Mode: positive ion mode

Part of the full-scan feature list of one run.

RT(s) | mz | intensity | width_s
885 | 401.286 | 4.5e1 | 3
885 | 442.428 | 3.6e1 | 7
885 | 357.258 | 3.5e1 | 10
886 | 256.260 | 1.0e2 | 16
886 | 484.381 | 1.0e2 | 26
886 | 454.361 | 5.7e1 | 7
886 | 628.487 | 4.9e1 | 8
886 | 447.352 | 3.4e1 | 7
886 | 452.406 | 1.0e2 | 3
886 | 243.882 | 7.1e1 | 22
886 | 379.299 | 4.6e1 | 12
886 | 487.369 | 4.5e1 | 5
886 | 463.390 | 4.4e1 | 5
886 | 576.544 | 4.0e1 | 4
886 | 459.343 | 3.8e1 | 4
886 | 145.955 | 3.8e1 | 3
886 | 540.538 | 3.2e1 | 4
887 | 492.442 | 9.4e1 | 15
887 | 438.384 | 8.0e1 | 15
887 | 622.613 | 4.3e1 | 4
887 | 532.469 | 4.1e1 | 7
887 | 394.343 | 3.4e1 | 6
887 | 508.470 | 5.3e1 | 11
887 | 608.595 | 4.2e1 | 11
887 | 488.414 | 3.2e1 | 4
887 | 618.593 | 3.2e1 | 3
888 | 465.398 | 7.1e1 | 4
888 | 490.426 | 6.9e1 | 16
888 | 530.463 | 6.0e1 | 3
888 | 467.428 | 5.0e1 | 7
888 | 616.468 | 3.6e1 | 4
888 | 538.516 | 3.6e1 | 5
888 | 153.952 | 3.4e1 | 3
888 | 570.453 | 1.0e2 | 5
888 | 572.445 | 6.7e1 | 4
888 | 443.341 | 4.3e1 | 6
888 | 590.560 | 3.8e1 | 3
889 | 424.367 | 6.8e1 | 19
889 | 562.522 | 4.5e1 | 16
889 | 604.570 | 4.1e1 | 8
889 | 606.585 | 3.8e1 | 4
889 | 636.626 | 3.8e1 | 4
889 | 592.571 | 3.5e1 | 6
889 | 397.326 | 3.5e1 | 4
889 | 499.400 | 3.6e1 | 7
890 | 469.432 | 5.0e1 | 5
890 | 615.479 | 4.7e1 | 3
890 | 550.524 | 4.4e1 | 12
890 | 474.390 | 3.6e1 | 10
890 | 790.589 | 3.3e1 | 3
890 | 476.414 | 5.7e1 | 39
890 | 584.470 | 4.8e1 | 10
890 | 505.445 | 4.2e1 | 16
891 | 527.425 | 5.1e1 | 4
891 | 531.453 | 4.3e1 | 5
891 | 245.879 | 4.1e1 | 3
891 | 149.024 | 3.9e1 | 15
891 | 380.317 | 3.8e1 | 4
891 | 429.299 | 3.3e1 | 3
891 | 482.395 | 6.6e1 | 5
891 | 485.378 | 5.4e1 | 4
891 | 442.436 | 3.8e1 | 4
892 | 529.446 | 1.2e2 | 23
892 | 542.435 | 6.2e1 | 5
892 | 505.453 | 4.2e1 | 4
892 | 608.609 | 4.2e1 | 7
892 | 630.586 | 3.2e1 | 6
892 | 489.400 | 4.9e1 | 8
892 | 421.348 | 4.6e1 | 6
892 | 517.438 | 4.3e1 | 4
893 | 578.549 | 5.2e1 | 4
893 | 401.282 | 5.0e1 | 9
893 | 580.569 | 4.9e1 | 13
893 | 604.556 | 4.5e1 | 4
893 | 588.535 | 3.8e1 | 12
893 | 585.469 | 3.4e1 | 5
893 | 243.880 | 1.0e2 | 12
893 | 702.530 | 6.3e1 | 11
893 | 556.437 | 6.1e1 | 5
893 | 562.507 | 5.2e1 | 2
893 | 566.560 | 5.2e1 | 4
893 | 580.578 | 4.6e1 | 5
893 | 521.467 | 3.8e1 | 4
894 | 498.395 | 7.5e1 | 28
894 | 564.534 | 6.0e1 | 13
894 | 423.340 | 5.5e1 | 13
894 | 459.339 | 4.2e1 | 5
894 | 456.446 | 3.9e1 | 15
894 | 514.425 | 3.4e1 | 4
894 | 528.408 | 1.0e2 | 10
894 | 476.415 | 5.5e1 | 3
894 | 540.432 | 5.3e1 | 10
894 | 493.443 | 5.2e1 | 11
894 | 548.495 | 5.2e1 | 4
894 | 408.352 | 5.1e1 | 14
894 | 552.535 | 4.8e1 | 7
894 | 473.365 | 4.2e1 | 9
894 | 533.467 | 3.2e1 | 3
895 | 478.435 | 8.0e1 | 8
895 | 496.475 | 5.7e1 | 6
895 | 604.569 | 4.7e1 | 6
895 | 672.521 | 3.8e1 | 19
895 | 546.491 | 3.8e1 | 6
895 | 575.520 | 3.6e1 | 4
895 | 644.601 | 3.4e1 | 7
895 | 453.777 | 3.2e1 | 3
895 | 464.411 | 6.6e1 | 18
895 | 491.428 | 5.9e1 | 16
895 | 546.482 | 4.6e1 | 4
895 | 448.369 | 4.2e1 | 6
896 | 270.276 | 1.3e2 | 14
896 | 527.442 | 6.5e1 | 3
896 | 443.330 | 5.6e1 | 23
896 | 449.372 | 4.5e1 | 16
896 | 521.476 | 3.7e1 | 5
896 | 636.618 | 3.6e1 | 4
896 | 395.332 | 3.3e1 | 3
896 | 452.402 | 1.0e2 | 11
896 | 445.325 | 6.2e1 | 4
896 | 419.334 | 6.2e1 | 15
896 | 502.425 | 5.3e1 | 10
896 | 571.462 | 5.0e1 | 17
896 | 554.440 | 4.8e1 | 6
896 | 357.250 | 3.9e1 | 3
896 | 426.395 | 3.8e1 | 4
897 | 478.428 | 8.9e1 | 10
897 | 518.455 | 6.3e1 | 4
897 | 496.406 | 5.5e1 | 9
897 | 488.406 | 5.5e1 | 8
897 | 435.354 | 4.9e1 | 4
897 | 618.579 | 4.2e1 | 5
898 | 592.571 | 6.4e1 | 8
898 | 470.458 | 3.8e1 | 10
898 | 440.345 | 7.7e1 | 5
898 | 584.481 | 5.8e1 | 7
898 | 513.409 | 5.7e1 | 4
898 | 560.505 | 4.9e1 | 6
898 | 790.584 | 4.4e1 | 9
899 | 465.407 | 8.6e1 | 4
899 | 451.385 | 6.5e1 | 13
899 | 580.561 | 6.4e1 | 5
899 | 606.579 | 5.7e1 | 6
899 | 245.877 | 5.3e1 | 10
899 | 616.463 | 4.6e1 | 6
899 | 579.555 | 3.7e1 | 8
899 | 622.619 | 3.6e1 | 7
899 | 501.402 | 3.6e1 | 9
899 | 398.354 | 3.5e1 | 3
899 | 568.566 | 4.2e1 | 4
899 | 448.380 | 3.6e1 | 9
900 | 438.378 | 8.3e1 | 4
900 | 746.557 | 5.9e1 | 40
900 | 600.463 | 5.8e1 | 4
900 | 509.471 | 5.8e1 | 9
900 | 519.454 | 4.5e1 | 6
900 | 662.640 | 3.6e1 | 5
900 | 468.421 | 1.3e2 | 6
900 | 484.379 | 1.1e2 | 15
900 | 530.459 | 7.4e1 | 9
900 | 463.395 | 5.3e1 | 16
900 | 436.368 | 3.9e1 | 6
900 | 537.512 | 3.4e1 | 11
901 | 466.425 | 1.0e2 | 12
901 | 102.128 | 5.7e1 | 5
901 | 499.390 | 4.6e1 | 11
901 | 394.338 | 4.1e1 | 5
901 | 607.599 | 3.3e1 | 8
901 | 500.399 | 3.3e1 | 3
901 | 140.994 | 9.4e1 | 55
901 | 522.486 | 7.5e1 | 6
901 | 532.479 | 6.9e1 | 3
901 | 505.439 | 5.4e1 | 8
901 | 541.453 | 5.2e1 | 5
901 | 462.394 | 4.7e1 | 12
901 | 672.534 | 4.7e1 | 7
901 | 449.367 | 4.4e1 | 5
902 | 423.346 | 6.7e1 | 4
902 | 516.438 | 6.6e1 | 8
902 | 521.475 | 5.4e1 | 3
902 | 422.358 | 4.7e1 | 4
902 | 549.502 | 4.6e1 | 13
902 | 634.612 | 4.5e1 | 6
902 | 603.548 | 3.5e1 | 8
902 | 507.462 | 5.1e1 | 16
902 | 596.599 | 4.6e1 | 10
902 | 435.365 | 4.6e1 | 4
902 | 151.950 | 4.3e1 | 17
902 | 543.445 | 4.3e1 | 5
902 | 455.436 | 3.7e1 | 4
902 | 286.905 | 3.6e1 | 20
903 | 454.403 | 1.2e2 | 4
903 | 493.447 | 6.1e1 | 12
903 | 501.410 | 4.3e1 | 4
903 | 486.382 | 4.1e1 | 5
903 | 530.452 | 8.4e1 | 6
903 | 495.460 | 6.3e1 | 9
903 | 588.535 | 5.3e1 | 6
903 | 563.509 | 4.4e1 | 5
903 | 494.806 | 4.1e1 | 4
904 | 452.406 | 1.1e2 | 8
904 | 524.503 | 6.8e1 | 14
904 | 512.506 | 4.9e1 | 6
904 | 547.474 | 4.7e1 | 3
904 | 514.435 | 4.6e1 | 5
904 | 539.521 | 3.8e1 | 2
904 | 498.394 | 8.5e1 | 15
904 | 620.253 | 6.4e1 | 3
904 | 594.586 | 5.8e1 | 3
904 | 632.602 | 4.2e1 | 8
904 | 431.329 | 3.8e1 | 7
904 | 551.522 | 3.7e1 | 3
904 | 621.607 | 3.5e1 | 4
904 | 660.643 | 3.5e1 | 3
905 | 468.426 | 1.2e2 | 4
905 | 702.537 | 7.8e1 | 8
905 | 542.430 | 6.9e1 | 11
905 | 435.356 | 5.3e1 | 2
905 | 498.498 | 4.2e1 | 7
905 | 469.347 | 3.5e1 | 4
905 | 526.422 | 1.1e2 | 34
905 | 534.488 | 7.3e1 | 17
905 | 580.571 | 7.3e1 | 7
905 | 576.538 | 6.0e1 | 12
905 | 422.367 | 5.9e1 | 4
905 | 380.322 | 5.8e1 | 17
905 | 593.567 | 5.4e1 | 4
905 | 670.587 | 4.3e1 | 3
905 | 616.573 | 3.9e1 | 5
905 | 457.344 | 3.8e1 | 3
905 | 623.623 | 3.7e1 | 3
906 | 475.402 | 8.8e1 | 12
906 | 424.365 | 8.7e1 | 18
906 | 622.266 | 8.3e1 | 10
906 | 517.442 | 6.0e1 | 7
906 | 245.881 | 5.6e1 | 6
906 | 515.424 | 4.4e1 | 15
906 | 153.951 | 3.8e1 | 20
906 | 570.455 | 1.2e2 | 15
906 | 465.399 | 8.3e1 | 5
906 | 550.512 | 6.6e1 | 4
906 | 411.350 | 4.5e1 | 6
906 | 672.515 | 4.1e1 | 8
906 | 559.478 | 3.7e1 | 6
906 | 605.577 | 3.2e1 | 7
907 | 512.411 | 8.9e1 | 13
907 | 504.446 | 8.4e1 | 10
907 | 445.325 | 7.7e1 | 10
907 | 606.582 | 6.8e1 | 6
907 | 401.284 | 6.6e1 | 11
907 | 503.416 | 6.4e1 | 11
907 | 562.523 | 6.0e1 | 13
907 | 473.370 | 5.9e1 | 11
907 | 505.444 | 5.9e1 | 5
907 | 437.375 | 5.4e1 | 7
907 | 582.576 | 5.1e1 | 7
907 | 151.951 | 4.8e1 | 12
907 | 256.912 | 4.8e1 | 15
907 | 610.625 | 4.4e1 | 5
907 | 581.556 | 3.7e1 | 3
907 | 524.496 | 8.3e1 | 5
907 | 481.444 | 6.5e1 | 10
907 | 608.591 | 6.3e1 | 3
907 | 544.472 | 6.1e1 | 12
907 | 453.779 | 5.3e1 | 5
907 | 408.348 | 5.2e1 | 6
907 | 659.504 | 4.1e1 | 5
908 | 438.384 | 9.2e1 | 12
908 | 366.315 | 6.0e1 | 19
908 | 616.564 | 5.1e1 | 3
908 | 553.536 | 4.2e1 | 7
908 | 703.529 | 3.9e1 | 5
908 | 572.446 | 1.0e2 | 4
908 | 594.581 | 7.0e1 | 3
908 | 566.556 | 6.9e1 | 12
908 | 422.360 | 5.5e1 | 3
908 | 659.513 | 4.2e1 | 8
908 | 313.902 | 3.7e1 | 13
909 | 550.524 | 8.2e1 | 4
909 | 542.440 | 8.1e1 | 3
909 | 284.907 | 8.1e1 | 29
909 | 546.493 | 7.3e1 | 14
909 | 357.254 | 3.6e1 | 3
909 | 730.574 | 3.4e1 | 6
909 | 562.517 | 7.3e1 | 4
909 | 498.387 | 7.0e1 | 4
909 | 574.514 | 6.2e1 | 9
909 | 568.574 | 5.7e1 | 10
909 | 554.430 | 4.9e1 | 3
909 | 448.380 | 4.3e1 | 4
910 | 490.426 | 7.7e1 | 14
910 | 531.443 | 7.6e1 | 3
910 | 620.254 | 7.3e1 | 5
910 | 470.456 | 6.6e1 | 7
910 | 451.391 | 6.6e1 | 12
910 | 436.373 | 5.4e1 | 4
910 | 588.548 | 5.3e1 | 5
910 | 513.409 | 5.3e1 | 9
910 | 760.565 | 4.2e1 | 9
910 | 568.464 | 3.6e1 | 10
910 | 569.467 | 3.6e1 | 4
910 | 658.631 | 3.5e1 | 5
910 | 553.428 | 3.5e1 | 4
910 | 485.381 | 6.4e1 | 16
910 | 547.478 | 5.1e1 | 3
910 | 557.450 | 4.7e1 | 9
910 | 460.362 | 3.2e1 | 5
911 | 504.437 | 9.3e1 | 4
911 | 556.453 | 7.6e1 | 5
911 | 174.963 | 5.1e1 | 4
911 | 450.400 | 4.8e1 | 5
911 | 616.455 | 4.6e1 | 6
911 | 426.396 | 4.6e1 | 6
911 | 609.608 | 4.2e1 | 4
911 | 457.339 | 4.1e1 | 4
911 | 508.481 | 1.3e2 | 4
911 | 536.504 | 8.4e1 | 6
911 | 604.576 | 7.1e1 | 13
911 | 442.424 | 4.7e1 | 12
911 | 429.310 | 4.1e1 | 5
911 | 662.648 | 4.0e1 | 9
911 | 804.601 | 3.8e1 | 6
912 | 529.440 | 1.2e2 | 15
912 | 532.468 | 9.3e1 | 7
912 | 530.460 | 8.3e1 | 4
912 | 453.405 | 7.4e1 | 30
912 | 632.594 | 6.9e1 | 6
912 | 142.990 | 5.7e1 | 24
912 | 525.503 | 5.3e1 | 7
912 | 433.345 | 5.1e1 | 6
912 | 595.590 | 4.9e1 | 6
912 | 619.589 | 4.6e1 | 4
912 | 167.980 | 3.7e1 | 10
912 | 190.976 | 3.6e1 | 9
912 | 644.484 | 3.4e1 | 4
912 | 633.585 | 3.3e1 | 7
912 | 186.978 | 1.2e2 | 23
912 | 165.989 | 7.0e1 | 33
912 | 477.410 | 6.3e1 | 8
912 | 672.519 | 5.7e1 | 5
912 | 379.304 | 5.4e1 | 17
912 | 558.491 | 4.9e1 | 4
912 | 658.617 | 4.4e1 | 4
912 | 394.334 | 3.7e1 | 8
912 | 804.586 | 3.7e1 | 10
912 | 567.450 | 3.2e1 | 4
913 | 113.015 | 1.2e2 | 47
913 | 440.354 | 1.2e2 | 7
913 | 223.986 | 9.8e1 | 63
913 | 518.455 | 8.6e1 | 6
913 | 470.461 | 7.4e1 | 10
913 | 501.406 | 5.8e1 | 5
913 | 716.548 | 5.2e1 | 10
913 | 589.533 | 4.4e1 | 3
913 | 510.388 | 4.2e1 | 7
913 | 368.302 | 3.7e1 | 5
913 | 339.265 | 3.6e1 | 10
913 | 484.379 | 1.4e2 | 5
913 | 594.586 | 8.1e1 | 7
913 | 464.410 | 8.0e1 | 18
913 | 476.408 | 7.4e1 | 9
913 | 628.492 | 6.8e1 | 5
913 | 527.421 | 6.8e1 | 8
913 | 456.446 | 6.3e1 | 7
913 | 491.420 | 6.0e1 | 9
913 | 557.462 | 6.0e1 | 7
913 | 624.630 | 5.2e1 | 5
913 | 517.440 | 5.1e1 | 2
913 | 357.255 | 5.0e1 | 8
913 | 790.583 | 4.7e1 | 9
914 | 604.564 | 8.0e1 | 13
914 | 590.548 | 6.7e1 | 6
914 | 439.386 | 6.7e1 | 24
914 | 571.467 | 6.4e1 | 5
914 | 145.955 | 6.4e1 | 29
914 | 502.424 | 6.0e1 | 12
914 | 543.447 | 5.1e1 | 5
914 | 492.443 | 1.1e2 | 23
914 | 507.454 | 7.2e1 | 5
914 | 453.782 | 6.5e1 | 5
914 | 555.436 | 5.1e1 | 7
914 | 457.344 | 4.6e1 | 9
914 | 377.315 | 3.6e1 | 15
914 | 640.589 | 3.4e1 | 5
915 | 492.447 | 1.1e2 | 20
915 | 475.394 | 1.0e2 | 15
915 | 504.443 | 1.0e2 | 10
915 | 396.331 | 7.2e1 | 31
915 | 574.523 | 6.4e1 | 4
915 | 551.526 | 5.8e1 | 5
915 | 101.507 | 5.2e1 | 47
915 | 256.908 | 4.2e1 | 4
915 | 431.325 | 3.6e1 | 4
915 | 660.488 | 3.4e1 | 6
915 | 520.476 | 1.2e2 | 19
915 | 445.329 | 8.8e1 | 5
915 | 100.011 | 8.1e1 | 45
915 | 115.965 | 7.7e1 | 41
915 | 523.493 | 7.1e1 | 16
915 | 582.580 | 7.1e1 | 7
915 | 584.476 | 6.9e1 | 4
